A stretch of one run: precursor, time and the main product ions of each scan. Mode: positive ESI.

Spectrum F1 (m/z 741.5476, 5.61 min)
MZ: [558.4865, 682.4732, 730.5202, 730.5485, 741.5493]
abundance: [145, 258, 12, 40, 1000]

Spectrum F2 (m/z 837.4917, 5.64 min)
MZ: [569.4545, 577.5207, 693.4416, 752.5155, 793.4897, 837.4971]
abundance: [64, 224, 142, 610, 28, 1000]

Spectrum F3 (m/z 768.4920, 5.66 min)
MZ: [162.9551, 184.0730, 359.2771, 667.4526, 709.4111, 709.4885, 725.5417, 752.5410, 768.5017]
abundance: [33, 181, 36, 12, 185, 42, 13, 17, 1000]

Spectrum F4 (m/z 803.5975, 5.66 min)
MZ: [184.0725, 219.1732, 220.1769, 221.1804, 620.4715, 730.4669, 744.4527, 786.5293]
abundance: [54, 1000, 781, 186, 122, 44, 161, 307]

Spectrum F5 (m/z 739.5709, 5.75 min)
MZ: [146.9808, 184.0739, 534.5170, 542.4776, 556.5036, 598.4692, 598.4936, 666.4722, 666.4899, 680.4863, 725.5773, 739.5657]
abundance: [20, 16, 14, 10, 226, 11, 26, 31, 27, 107, 31, 1000]

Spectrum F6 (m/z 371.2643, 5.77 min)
MZ: [69.0736, 71.0863, 111.0441, 118.9241, 129.0560, 147.0934, 162.9471, 162.9617, 180.9523, 222.0168, 259.1897, 259.2027, 264.2785, 266.9879, 307.2234, 354.3649, 355.0706, 362.2449, 362.2567, 362.2825, 362.7649, 371.2686]
abundance: [44, 56, 42, 44, 275, 65, 364, 51, 72, 219, 21, 108, 163, 33, 94, 25, 214, 51, 216, 51, 203, 1000]

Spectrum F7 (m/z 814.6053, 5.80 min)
MZ: [184.0727, 631.4665, 756.5503, 814.6045]
abundance: [111, 49, 1000, 202]

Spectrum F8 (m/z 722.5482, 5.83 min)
MZ: [184.0725, 264.2664, 280.2641, 286.9398, 346.0113, 418.2066, 462.7811, 462.8087, 502.5011, 503.5098, 520.5092, 521.5240, 631.0043, 652.4315, 682.4391, 682.4617, 683.4408, 693.0026, 693.5130, 693.5717, 697.4858, 722.5455]
abundance: [17, 6, 36, 5, 11, 12, 7, 10, 112, 14, 89, 11, 8, 23, 37, 12, 7, 62, 13, 13, 8, 1000]

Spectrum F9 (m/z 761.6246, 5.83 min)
MZ: [184.0732, 703.5724]
abundance: [199, 1000]

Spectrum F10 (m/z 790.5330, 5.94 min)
MZ: [146.9820, 184.0721, 369.3475, 585.4918, 607.4694, 649.5063, 703.5721, 731.4610, 732.5489, 783.5779, 790.5359]
abundance: [5, 20, 14, 11, 125, 10, 6, 133, 5, 8, 1000]

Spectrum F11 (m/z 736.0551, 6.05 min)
MZ: [184.0739, 185.0755, 186.0782, 463.2860, 502.4930, 503.4970, 520.5169, 521.5100, 522.5248, 528.5134, 528.5319, 529.5131, 546.5298, 547.5518, 552.5324, 553.5364, 666.1746, 676.5236, 682.4252, 706.5256, 709.4760, 736.0547]
abundance: [69, 19, 30, 19, 19, 18, 39, 10, 34, 26, 15, 20, 38, 10, 21, 13, 13, 15, 13, 73, 20, 1000]

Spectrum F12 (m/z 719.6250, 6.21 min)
MZ: [184.0731, 185.0758, 186.0768, 701.5851]
abundance: [1000, 313, 155, 43]

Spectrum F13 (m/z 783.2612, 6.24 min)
MZ: [124.9997, 184.0727, 185.0751, 781.0686]
abundance: [58, 1000, 310, 123]

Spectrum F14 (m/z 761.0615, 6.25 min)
MZ: [124.9991, 184.0735, 185.0763, 186.0778]
abundance: [52, 1000, 318, 148]

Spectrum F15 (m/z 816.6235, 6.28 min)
MZ: [184.0733, 758.5657, 816.6165]
abundance: [134, 1000, 274]

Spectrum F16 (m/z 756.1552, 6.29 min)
MZ: [184.0734, 185.0773]
abundance: [1000, 86]

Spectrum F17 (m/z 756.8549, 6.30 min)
MZ: [124.9998, 184.0724, 185.0739, 754.1409]
abundance: [69, 1000, 98, 44]

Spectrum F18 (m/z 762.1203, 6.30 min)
MZ: [125.0007, 184.0722, 185.0757, 186.0770, 187.0787, 758.5695, 759.1823]
abundance: [42, 1000, 431, 369, 65, 234, 41]

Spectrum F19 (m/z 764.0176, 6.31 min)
MZ: [184.0744, 579.5336, 623.5026]
abundance: [41, 1000, 427]

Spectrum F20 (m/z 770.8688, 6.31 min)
MZ: [184.0724, 184.0933, 185.0751, 579.5299, 580.5284, 580.5561, 581.5366, 598.4965, 599.4773, 723.4913, 753.5612, 758.5658, 758.5918, 759.5390, 759.5723, 759.5980, 760.5614, 760.5958]
abundance: [612, 57, 70, 206, 109, 95, 1000, 83, 66, 45, 79, 159, 42, 42, 277, 98, 147, 46]

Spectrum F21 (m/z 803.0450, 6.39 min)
MZ: [184.0685, 185.0765, 478.3334, 479.3335, 502.3277, 504.3120, 504.3378, 526.3303, 527.3197, 575.4968, 575.5140, 579.5097, 601.5167, 662.4468, 666.2521, 666.2886, 674.9200, 674.9365, 738.4705, 763.4677, 800.4972, 803.0491]
abundance: [31, 11, 25, 27, 111, 8, 50, 53, 15, 12, 12, 12, 30, 9, 9, 9, 13, 9, 18, 18, 14, 1000]

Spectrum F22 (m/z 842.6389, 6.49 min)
MZ: [184.0729, 784.5801, 842.6311]
abundance: [103, 1000, 264]

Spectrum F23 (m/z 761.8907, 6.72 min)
MZ: [124.9999, 184.0730, 185.0758, 759.1584]
abundance: [60, 1000, 259, 60]

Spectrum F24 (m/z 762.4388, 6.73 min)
MZ: [124.9994, 184.0731, 185.0760, 186.0774, 760.1556]
abundance: [49, 1000, 495, 232, 103]

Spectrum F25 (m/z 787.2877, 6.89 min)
MZ: [124.9992, 184.0723, 185.0746, 785.0896]
abundance: [79, 1000, 366, 161]

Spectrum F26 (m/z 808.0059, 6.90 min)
MZ: [124.9971, 146.9888, 184.0734, 502.3157, 506.3507, 506.3793, 603.5200, 625.5096, 625.5438, 651.5364, 749.4950, 749.5260, 749.5479, 786.5908, 787.5858, 787.6219, 788.6239, 788.6437]
abundance: [52, 99, 593, 52, 131, 52, 171, 1000, 58, 89, 731, 254, 95, 98, 228, 277, 261, 65]

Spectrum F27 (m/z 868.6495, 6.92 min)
MZ: [184.0750, 808.5627, 810.5966, 868.6523]
abundance: [118, 43, 1000, 226]

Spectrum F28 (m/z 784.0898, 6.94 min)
MZ: [184.0732, 185.0779]
abundance: [1000, 42]

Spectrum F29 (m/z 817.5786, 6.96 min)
MZ: [184.0722, 185.0757, 502.3230, 504.3204, 506.3641, 588.3238, 603.5491, 627.5399, 630.3759, 634.5215, 634.5629, 675.9412, 686.4471, 689.4714, 734.5587, 758.5175, 759.5519, 759.5886, 785.5684, 785.5889, 800.5719, 817.5796]
abundance: [131, 13, 29, 13, 46, 13, 10, 25, 10, 17, 13, 13, 12, 14, 11, 33, 15, 20, 20, 30, 96, 1000]

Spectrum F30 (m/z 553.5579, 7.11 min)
MZ: [252.2678, 253.2714, 264.2685, 265.2719, 282.2792, 283.2824, 505.5173, 517.5159, 535.5270]
abundance: [59, 49, 496, 526, 75, 80, 40, 147, 1000]

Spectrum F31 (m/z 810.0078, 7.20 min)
MZ: [184.0727, 625.5792, 626.5009, 626.5602, 626.5734, 748.5637, 750.5193, 750.5576, 750.5872, 751.5258, 775.5466, 784.5760, 785.6312, 807.6137]
abundance: [1000, 46, 92, 99, 46, 81, 106, 56, 76, 61, 41, 108, 145, 126]

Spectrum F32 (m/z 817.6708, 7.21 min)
MZ: [184.0737, 185.0763, 465.3436, 634.5323, 634.6092, 757.5037, 758.5141, 759.5553, 759.6318, 799.6522, 812.6135, 817.6716]
abundance: [230, 11, 30, 17, 12, 13, 131, 13, 137, 15, 24, 1000]

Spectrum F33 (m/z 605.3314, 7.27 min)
MZ: [159.0799, 205.0406, 213.1646, 215.1423, 223.0520, 241.0629, 243.1729, 271.2054, 279.1140, 297.1247, 335.1767, 343.0845, 361.0993, 437.1275, 493.1924, 549.2507, 603.3972]
abundance: [51, 43, 69, 119, 280, 85, 75, 349, 1000, 149, 806, 113, 63, 41, 127, 158, 51]

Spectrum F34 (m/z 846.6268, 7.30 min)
MZ: [184.0728, 763.5932, 788.6123, 846.6351]
abundance: [133, 31, 284, 1000]

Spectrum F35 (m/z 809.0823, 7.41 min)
MZ: [184.0737, 624.5740, 625.5397, 625.5632, 625.5812, 626.5197, 626.5681, 627.5128, 650.5647, 748.5525, 749.4861, 749.5566, 749.6087, 750.4718, 750.5173, 750.5579, 750.5800, 750.6024, 751.5529, 784.5773, 790.6282, 809.0761]
abundance: [862, 202, 315, 174, 360, 270, 113, 180, 184, 197, 197, 690, 197, 99, 1000, 148, 479, 296, 395, 353, 405, 154]

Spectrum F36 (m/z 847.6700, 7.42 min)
MZ: [184.0725, 185.0752, 788.6072, 789.6148]
abundance: [250, 48, 106, 1000]

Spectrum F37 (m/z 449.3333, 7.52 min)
MZ: [59.0612, 59.0716, 162.9448, 222.0215, 350.3476, 410.3105, 419.3089, 449.3363]
abundance: [162, 46, 181, 45, 76, 92, 1000, 469]

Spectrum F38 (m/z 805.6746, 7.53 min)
MZ: [184.0727, 185.0765, 387.2884, 388.2836, 413.2672, 414.2662, 590.5989, 616.6126, 622.4945, 622.6017, 622.6194, 746.4567, 746.5894, 773.6614, 788.6140, 795.6420, 805.6699]
abundance: [137, 7, 6, 6, 6, 12, 8, 9, 27, 10, 15, 13, 43, 6, 10, 15, 1000]

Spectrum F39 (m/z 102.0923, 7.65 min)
MZ: [60.0478, 60.0843, 102.0931]
abundance: [1000, 127, 110]

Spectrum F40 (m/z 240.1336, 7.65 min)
MZ: [85.0415, 114.0274, 114.0412, 127.0872, 141.1008, 149.0221, 181.0602, 198.0938, 223.0956, 240.1337]
abundance: [541, 57, 52, 731, 30, 89, 34, 36, 66, 1000]

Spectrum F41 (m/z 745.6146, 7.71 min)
MZ: [184.0728, 264.2702, 364.3485, 586.5869, 586.6180, 604.6003, 684.5565, 727.5979, 745.6087]
abundance: [90, 35, 23, 124, 34, 533, 64, 76, 1000]

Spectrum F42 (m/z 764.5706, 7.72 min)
MZ: [184.0735, 185.0757, 579.5342]
abundance: [428, 136, 1000]

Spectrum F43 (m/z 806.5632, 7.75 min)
MZ: [184.0725, 361.2715, 385.2644, 389.2990, 392.2775, 415.2994, 415.3311, 422.3257, 446.3215, 504.8697, 586.5926, 604.5512, 604.5986, 623.4788, 665.5840, 747.4753, 748.6102, 748.6446, 777.0972, 787.6576, 787.6885, 806.5695]
abundance: [121, 13, 14, 10, 8, 8, 8, 10, 8, 9, 13, 7, 21, 7, 112, 8, 21, 30, 28, 29, 33, 1000]

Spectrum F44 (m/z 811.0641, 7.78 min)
MZ: [184.0714, 264.2719, 626.5843, 627.5869, 630.6279, 751.5771, 752.5931, 792.6719]
abundance: [204, 47, 91, 575, 73, 1000, 48, 54]

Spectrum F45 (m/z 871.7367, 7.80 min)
MZ: [184.0724, 812.5658, 813.6807, 871.7410]
abundance: [173, 139, 1000, 96]

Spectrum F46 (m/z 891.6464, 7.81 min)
MZ: [262.0515, 626.5759, 750.5708, 809.6505, 891.6537]
abundance: [47, 38, 155, 547, 1000]

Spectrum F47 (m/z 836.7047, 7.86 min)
MZ: [652.5982, 653.6017, 776.5922, 777.5939]
abundance: [73, 524, 86, 1000]

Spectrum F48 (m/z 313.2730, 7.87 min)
MZ: [57.0733, 91.0548, 121.0322, 149.0233, 205.0820, 239.0651, 313.2729]
abundance: [34, 422, 30, 656, 115, 33, 1000]

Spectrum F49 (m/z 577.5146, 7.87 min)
MZ: [81.0733, 85.1044, 95.0862, 109.1003, 135.1217, 239.2442, 247.2339, 264.2536, 264.2800, 265.2511, 265.2588, 265.2737, 559.5576, 577.5168]
abundance: [7, 5, 14, 6, 9, 12, 13, 15, 21, 15, 17, 17, 9, 1000]

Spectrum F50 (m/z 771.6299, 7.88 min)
MZ: [262.2506, 612.6052, 630.6155, 753.6177, 771.6306]
abundance: [40, 266, 785, 107, 1000]

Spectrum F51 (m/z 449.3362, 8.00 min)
MZ: [59.0640, 104.1048, 162.9543, 222.0124, 419.3331, 419.7979, 420.3166, 420.3563, 432.3281, 449.3313]
abundance: [1000, 54, 68, 80, 474, 146, 292, 73, 148, 970]

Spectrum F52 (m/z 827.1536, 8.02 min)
MZ: [184.0732, 630.6049, 797.6192, 827.1597]
abundance: [1000, 42, 69, 867]

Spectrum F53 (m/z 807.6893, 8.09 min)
MZ: [184.0708, 185.0796, 624.5220, 624.5648, 624.6179, 643.5214, 748.4863, 748.5002, 748.5363, 748.6152, 807.6851]
abundance: [18, 7, 9, 31, 61, 10, 9, 9, 19, 175, 1000]

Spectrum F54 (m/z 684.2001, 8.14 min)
MZ: [207.0278, 221.0821, 267.0003, 281.0494, 341.0175, 355.0724, 400.9782, 429.0880, 489.0543, 684.1988]
abundance: [28, 46, 12, 51, 156, 114, 22, 285, 20, 1000]

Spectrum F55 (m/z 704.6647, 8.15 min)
MZ: [59.0623, 184.0725, 185.0743, 264.2625, 369.3482, 628.5964, 704.6633]
abundance: [61, 416, 27, 27, 21, 137, 1000]

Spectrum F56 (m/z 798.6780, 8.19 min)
MZ: [184.0719, 250.2566, 264.2676, 391.2812, 600.5934, 600.6337, 618.6137, 636.6414, 657.6152, 738.6003, 739.5636, 780.6630, 780.6982, 780.7218, 782.5464, 783.5851]
abundance: [611, 86, 131, 255, 92, 41, 700, 84, 118, 252, 186, 1000, 193, 47, 47, 58]

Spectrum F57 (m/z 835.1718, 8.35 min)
MZ: [184.0733, 346.0098, 361.2746, 392.3892, 474.3724, 518.8595, 614.6227, 615.6299, 632.6388, 633.6348, 652.5954, 654.6357, 776.5909, 794.5726, 805.6400, 806.1215, 832.0225, 832.4886, 832.6043, 835.1738]
abundance: [7, 6, 6, 14, 8, 8, 28, 23, 38, 27, 45, 6, 73, 6, 46, 6, 6, 6, 5, 1000]

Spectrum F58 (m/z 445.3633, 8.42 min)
MZ: [71.0885, 149.1303, 165.0558, 165.0903, 185.1211, 186.1257, 205.1238, 289.2821, 307.3041, 316.1817, 341.0126, 385.3390, 399.3901, 417.3652, 417.3915, 427.3401, 427.3601, 428.3054, 428.3700, 428.3914, 429.0877, 445.3637]
abundance: [73, 121, 82, 49, 62, 156, 44, 182, 120, 95, 70, 75, 61, 62, 47, 63, 53, 268, 89, 210, 221, 1000]

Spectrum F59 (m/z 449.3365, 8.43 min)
MZ: [59.0630, 206.0405, 407.2609, 410.3308, 419.3400, 420.3307, 449.3398]
abundance: [482, 27, 38, 77, 58, 19, 1000]

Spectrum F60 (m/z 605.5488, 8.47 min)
MZ: [236.2366, 237.2412, 250.2522, 251.2551, 252.2682, 253.2728, 264.2679, 265.2705, 282.2784, 283.2806, 575.5919, 587.5929]
abundance: [115, 75, 61, 55, 86, 72, 1000, 821, 154, 118, 101, 340]

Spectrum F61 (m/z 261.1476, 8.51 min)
MZ: [54.9865, 91.0543, 98.9755, 99.9798, 140.0017, 140.0148, 141.0056, 141.0364, 158.9952, 159.0308, 159.0413, 160.0007, 160.0399, 201.0645, 226.1514, 244.1283, 244.1503]
abundance: [83, 48, 1000, 185, 192, 147, 220, 89, 188, 79, 94, 47, 221, 71, 112, 156, 78]

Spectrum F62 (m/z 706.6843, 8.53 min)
MZ: [59.0634, 184.0752, 335.2173, 336.2337, 337.2257, 409.3277, 411.3426, 411.3790, 435.3483, 463.3785, 489.3737, 489.4016, 491.3845, 491.4095, 517.4127, 519.4386, 545.4618, 573.4481, 573.4886, 629.5242, 689.5811, 706.6738]
abundance: [66, 76, 34, 41, 41, 352, 166, 30, 70, 154, 37, 156, 33, 163, 113, 72, 117, 36, 36, 113, 123, 1000]

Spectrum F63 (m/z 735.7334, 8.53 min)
MZ: [59.0625, 88.1129, 88.1239, 114.0284, 184.0749, 185.0786, 264.2707, 282.2748, 313.2780, 339.2954, 618.6202, 630.5870, 630.6259, 648.6229, 733.2357, 733.3657, 735.7251]
abundance: [16, 184, 24, 16, 135, 76, 66, 102, 9, 14, 63, 13, 176, 39, 27, 27, 1000]

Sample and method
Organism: Homo sapiens
Sample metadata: material: plasma
Study: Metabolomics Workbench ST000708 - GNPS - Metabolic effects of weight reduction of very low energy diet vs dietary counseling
